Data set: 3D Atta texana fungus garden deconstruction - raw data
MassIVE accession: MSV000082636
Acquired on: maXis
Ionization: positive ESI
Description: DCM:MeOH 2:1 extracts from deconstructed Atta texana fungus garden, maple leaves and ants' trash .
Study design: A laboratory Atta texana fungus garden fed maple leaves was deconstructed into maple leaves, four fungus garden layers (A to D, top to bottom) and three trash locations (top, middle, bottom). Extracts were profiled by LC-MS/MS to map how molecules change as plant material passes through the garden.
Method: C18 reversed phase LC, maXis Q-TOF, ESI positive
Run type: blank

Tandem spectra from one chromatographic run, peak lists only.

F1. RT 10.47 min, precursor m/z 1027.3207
167.058 156
239.095 198
355.071 310
371.103 195
429.084 164
433.076 175
467.101 325
468.104 229
507.095 364
541.118 999
542.121 534
543.118 392
581.116 143
615.137 296

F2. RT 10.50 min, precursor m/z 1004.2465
299.065 596
301.060 436
355.071 999
356.071 836
357.065 759
358.071 354
359.029 487
361.028 301
371.101 511
372.102 375
373.103 406
429.082 298
431.088 557
1004.241 960

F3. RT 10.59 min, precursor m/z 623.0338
290.929 126
291.940 190
331.949 279
353.946 131
373.965 166
393.970 242
395.965 114
415.980 244
455.987 227
475.994 177
477.987 439
540.009 753
558.016 269
623.029 999

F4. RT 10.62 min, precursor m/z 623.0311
289.942 125
331.952 138
333.950 215
351.954 113
413.972 163
415.970 169
455.985 205
475.995 292
477.987 235
478.982 110
540.003 815
541.003 110
558.022 184
623.031 999

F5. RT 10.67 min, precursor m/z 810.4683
294.904 999
295.906 156
296.903 105
312.913 150
336.951 431
350.965 196
351.967 94
354.966 353
368.980 271
370.979 102
378.997 167
393.015 304
411.024 167
439.062 140

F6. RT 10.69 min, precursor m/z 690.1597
167.055 332
225.042 369
227.040 265
239.095 475
240.094 280
241.092 359
357.069 388
359.028 462
360.028 568
361.026 999
362.026 460
431.086 292
432.087 323
690.157 671

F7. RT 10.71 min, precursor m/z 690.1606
167.055 466
225.044 378
227.041 351
239.096 539
240.096 389
241.094 390
357.068 563
359.027 575
360.028 734
361.027 999
362.027 646
431.087 472
432.087 347
690.159 997

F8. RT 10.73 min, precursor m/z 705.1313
224.208 36
277.223 46
443.207 42
587.533 45
705.133 999

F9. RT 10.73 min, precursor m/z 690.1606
167.056 439
225.044 418
227.040 324
239.095 541
240.097 355
241.094 400
357.068 395
359.030 509
360.028 616
361.026 999
362.026 567
431.088 360
432.089 347
690.158 759

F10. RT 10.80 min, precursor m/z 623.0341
125.991 156
311.949 153
331.952 118
353.955 180
373.964 174
393.966 280
415.978 125
455.988 212
475.991 243
477.989 560
540.010 999
541.009 255
558.021 194
623.026 859

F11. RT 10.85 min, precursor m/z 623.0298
167.057 95
227.987 89
246.918 118
331.947 109
351.959 101
393.968 249
415.980 105
455.994 188
475.992 383
477.995 308
540.003 999
558.020 233
559.026 87
623.027 347

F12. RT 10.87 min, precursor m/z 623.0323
95.086 71
193.082 48
247.929 46
270.982 55
282.277 57
329.961 46
456.007 125
477.992 218
479.012 68
540.008 314
558.011 138
559.002 78
621.415 72
623.034 999

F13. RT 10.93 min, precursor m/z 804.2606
237.079 999
238.081 199
239.078 103
311.099 68

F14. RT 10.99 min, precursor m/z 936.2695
167.056 243
223.064 190
237.078 693
285.010 189
299.060 511
300.060 183
355.069 999
356.074 312
357.065 167
359.027 604
371.100 510
373.085 264
429.086 324
445.122 215

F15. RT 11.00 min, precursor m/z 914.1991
223.064 604
285.013 331
299.062 599
301.061 589
355.069 999
356.070 614
357.067 933
358.069 529
359.028 611
360.029 312
361.028 342
372.098 283
373.094 553
914.195 885

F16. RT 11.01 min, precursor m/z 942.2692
237.079 906
238.081 276
239.081 222
285.010 191
299.061 416
300.065 221
355.070 999
356.071 487
357.067 413
359.029 461
360.028 222
361.027 222
371.101 344
429.088 265

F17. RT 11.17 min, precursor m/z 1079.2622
223.063 322
299.062 736
355.070 936
356.074 616
357.068 999
359.028 391
361.025 382
371.100 482
373.099 617
374.097 369
429.088 352
431.088 370
1077.260 915
1079.258 932

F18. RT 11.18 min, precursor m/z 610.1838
167.055 394
221.086 152
239.096 912
240.097 156
267.001 191
285.010 517
286.011 252
299.061 539
300.064 216
303.025 194
355.069 999
356.070 528
357.071 160
418.996 220

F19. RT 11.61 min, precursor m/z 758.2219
167.055 373
225.044 271
239.095 428
281.052 136
299.062 999
300.062 245
301.060 131
355.070 273
359.028 572
360.030 156
415.038 283
416.039 123
429.090 167
503.107 125

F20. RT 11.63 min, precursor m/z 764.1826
167.055 634
225.042 296
239.095 519
241.093 313
299.062 999
300.063 733
301.060 902
357.067 318
359.031 518
360.029 324
361.026 639
362.026 305
417.033 309
764.176 633

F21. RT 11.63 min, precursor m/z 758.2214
167.056 417
225.043 267
239.095 456
281.052 164
299.062 999
300.062 250
301.060 132
344.976 116
355.070 289
359.029 571
360.029 176
415.036 294
429.088 188
503.107 136

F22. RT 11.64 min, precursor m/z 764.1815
167.056 747
225.043 359
239.095 669
240.096 305
241.094 283
299.061 999
300.061 676
301.060 898
357.068 324
359.029 436
360.031 361
361.027 621
417.035 284
764.180 714

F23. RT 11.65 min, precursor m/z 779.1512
300.062 58
776.609 55
779.146 999

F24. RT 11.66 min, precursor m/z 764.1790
167.055 471
225.043 314
239.096 445
240.097 290
299.062 999
300.062 558
301.059 884
357.068 304
359.029 416
360.029 296
361.027 526
362.027 249
417.033 306
764.175 764

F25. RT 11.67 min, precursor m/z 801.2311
167.054 392
225.042 167
239.096 314
281.053 137
285.010 100
299.062 999
300.063 343
301.057 159
355.069 337
359.030 561
360.029 197
415.034 232
416.036 98
429.089 98

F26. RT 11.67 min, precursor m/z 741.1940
149.045 170
167.056 742
225.041 277
226.050 120
239.095 293
241.095 161
281.051 189
299.063 999
300.063 297
301.062 130
344.976 210
355.066 167
359.026 434
415.036 359

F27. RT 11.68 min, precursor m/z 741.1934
149.044 154
167.056 350
225.041 328
239.095 276
240.095 84
281.049 107
299.061 999
300.064 255
344.972 85
355.071 194
359.027 496
360.024 156
415.035 173
416.043 95

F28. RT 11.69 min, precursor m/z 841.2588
97.075 91
98.068 71
101.071 999
102.077 144
225.042 47
299.062 42
360.065 48
361.036 51
837.187 53
838.202 90
839.198 56

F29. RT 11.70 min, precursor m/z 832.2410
167.055 411
221.085 142
225.043 340
239.095 840
240.097 153
285.012 198
299.062 933
300.064 250
355.070 999
356.069 358
357.067 232
359.028 426
373.083 131
415.042 236

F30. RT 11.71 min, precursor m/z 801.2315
149.044 145
167.056 309
221.084 99
225.043 186
239.094 350
281.055 135
299.062 999
300.064 354
301.059 99
355.069 189
359.027 420
415.039 235
417.034 120
429.087 106

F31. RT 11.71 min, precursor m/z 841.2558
96.050 48
97.078 51
98.070 56
101.071 999
101.117 57
102.074 60
239.088 67
300.077 67
301.051 44
356.069 47
359.092 67
837.183 94
838.192 260
839.199 188

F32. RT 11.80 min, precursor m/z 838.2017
167.056 498
225.042 318
239.095 949
240.097 376
241.092 316
299.061 999
300.064 622
301.061 372
355.069 694
356.070 698
357.070 792
358.070 315
361.026 291
838.194 287

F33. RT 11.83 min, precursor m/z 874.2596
167.054 81
223.069 51
237.078 999
239.095 88
299.063 122
311.100 74
355.067 167
356.069 52
359.029 80
416.040 40

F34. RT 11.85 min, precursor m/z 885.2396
163.062 75
191.017 54
223.065 103
237.080 999
238.077 614
239.079 844
240.080 127
258.083 57
259.032 62
356.078 59
371.068 63
386.110 69
883.226 131
885.245 167

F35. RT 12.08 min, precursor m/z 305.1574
110.072 59
123.118 68
150.109 101
170.033 54
186.113 59
187.149 54
303.139 133
303.174 87
305.158 999

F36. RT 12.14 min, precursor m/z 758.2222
167.055 484
225.042 217
239.094 425
281.051 121
299.062 999
300.063 223
301.058 140
344.974 158
355.071 297
359.028 542
360.031 164
415.037 283
429.092 181
503.105 118

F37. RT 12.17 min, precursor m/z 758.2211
149.045 182
167.057 356
225.043 273
239.095 544
299.061 999
300.061 197
301.058 123
344.977 177
355.068 303
359.028 417
360.028 223
361.027 147
415.036 274
429.088 197

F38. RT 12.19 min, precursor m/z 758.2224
167.056 382
184.073 237
225.044 313
239.096 379
285.012 112
299.060 999
300.065 275
301.062 174
355.072 260
359.028 576
360.032 258
415.038 245
416.036 115
429.088 205

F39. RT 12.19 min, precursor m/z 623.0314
331.953 86
333.946 68
351.962 70
393.970 161
395.968 77
413.977 137
415.970 110
455.992 176
475.996 213
477.986 233
540.006 999
541.008 123
558.018 245
623.031 658

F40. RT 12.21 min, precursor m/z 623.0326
289.941 128
331.952 128
351.955 122
393.969 168
413.978 110
415.970 244
455.989 196
457.986 82
475.992 211
477.990 267
540.003 999
540.997 91
558.021 298
623.029 806

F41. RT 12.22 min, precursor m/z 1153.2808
299.063 119
301.065 127
355.069 211
356.071 176
357.069 215
359.031 95
361.022 120
371.099 123
372.103 182
373.100 130
374.097 104
430.090 144
1151.286 999
1153.283 911

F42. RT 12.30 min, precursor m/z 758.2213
149.043 110
167.055 433
225.043 285
239.094 439
281.051 159
299.062 999
300.062 230
301.060 139
344.977 121
355.070 222
359.028 556
360.028 137
415.037 255
429.089 157

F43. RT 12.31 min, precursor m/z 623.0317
311.948 50
331.955 71
351.962 92
393.968 179
413.976 103
415.975 91
455.988 186
475.994 190
477.990 367
540.008 999
541.014 86
558.016 267
559.019 54
623.030 882

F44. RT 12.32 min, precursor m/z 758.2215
167.056 387
225.043 261
239.095 426
281.050 113
299.062 999
300.062 249
301.061 129
344.976 115
355.069 239
359.027 519
360.028 158
415.035 252
429.088 167
503.109 118

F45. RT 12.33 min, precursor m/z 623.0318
289.946 77
290.929 70
331.953 142
351.963 72
393.969 250
413.974 116
415.972 176
455.987 207
475.994 189
477.988 547
540.006 999
541.013 76
558.016 389
623.031 988

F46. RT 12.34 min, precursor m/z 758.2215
167.055 452
225.042 291
239.095 462
281.052 147
299.062 999
300.063 262
301.060 160
344.979 115
355.071 288
359.028 584
360.029 180
415.037 278
429.088 161
503.104 130

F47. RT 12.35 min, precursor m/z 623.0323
331.953 116
333.951 82
351.957 96
393.970 205
413.978 141
415.971 112
455.987 192
457.982 73
475.995 201
477.989 391
540.006 999
541.010 107
558.017 273
623.031 806

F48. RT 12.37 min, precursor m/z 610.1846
167.057 425
239.096 811
281.053 194
285.010 555
299.062 898
300.060 242
301.065 150
303.017 176
355.069 999
356.070 399
357.066 225
373.081 170
415.040 192
418.997 435

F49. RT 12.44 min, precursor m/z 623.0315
289.942 57
331.956 123
351.960 96
393.970 214
413.977 107
415.975 174
455.987 184
457.982 58
475.993 224
477.989 417
540.007 976
541.008 123
558.016 315
623.033 999

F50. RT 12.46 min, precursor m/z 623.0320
289.945 79
331.952 142
351.961 104
393.970 238
413.977 144
415.973 135
455.988 210
457.984 60
475.993 264
477.989 434
540.006 988
541.009 149
558.017 382
623.031 999

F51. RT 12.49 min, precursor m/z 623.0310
289.945 62
331.953 117
351.960 95
373.964 51
393.970 206
413.977 154
415.973 122
455.989 177
475.993 194
477.990 323
540.006 929
541.008 105
558.018 279
623.031 999

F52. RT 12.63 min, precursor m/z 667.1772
167.056 102
225.042 69
239.095 79
285.010 52
303.016 42
355.067 60
359.031 248
360.029 79
361.026 74
540.006 83
622.029 999
623.032 142

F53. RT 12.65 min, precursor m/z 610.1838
167.056 445
239.095 618
240.095 320
285.009 573
286.007 145
299.060 434
300.056 159
301.060 142
303.020 129
344.978 178
355.068 999
356.069 272
357.068 388
419.002 209

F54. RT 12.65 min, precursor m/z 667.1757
167.055 107
225.044 107
239.096 139
285.011 64
299.065 53
303.017 42
341.015 44
355.064 40
359.028 239
360.029 45
361.028 62
540.009 68
622.029 999
623.038 126

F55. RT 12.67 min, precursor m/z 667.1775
167.057 106
225.042 79
239.094 99
285.010 56
299.058 59
341.017 51
355.071 61
359.030 202
360.034 61
361.024 53
540.008 63
622.029 999
623.029 148

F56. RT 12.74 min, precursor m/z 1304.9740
282.894 59
622.028 334
623.036 88
624.041 63
683.973 139
685.944 66
701.966 999
702.960 122
703.961 490
711.968 89
861.250 75
1041.010 79
1082.870 65
1190.043 68

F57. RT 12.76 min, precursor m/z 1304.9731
622.027 169
683.956 112
685.948 89
701.960 999
702.976 165
703.954 473
704.963 58
711.959 75
712.961 60
713.960 47
724.977 67
1083.250 48
1241.612 57
1304.969 157

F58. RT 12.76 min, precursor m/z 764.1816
167.057 442
225.044 376
239.094 453
241.091 357
299.062 674
300.063 710
301.060 855
357.072 339
359.029 328
361.028 495
602.024 376
677.965 493
695.974 370
764.175 999

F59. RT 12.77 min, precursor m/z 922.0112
257.897 60
282.877 62
297.127 76
399.867 70
618.657 67
622.031 171
623.027 114
644.007 64
673.850 63
691.277 60
725.024 62
801.200 61
816.777 64
922.010 999

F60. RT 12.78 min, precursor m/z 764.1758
167.054 730
225.043 329
227.041 322
239.095 385
241.094 390
299.062 842
301.060 575
360.028 492
361.027 622
602.025 361
677.965 502
695.977 503
721.953 359
764.181 999
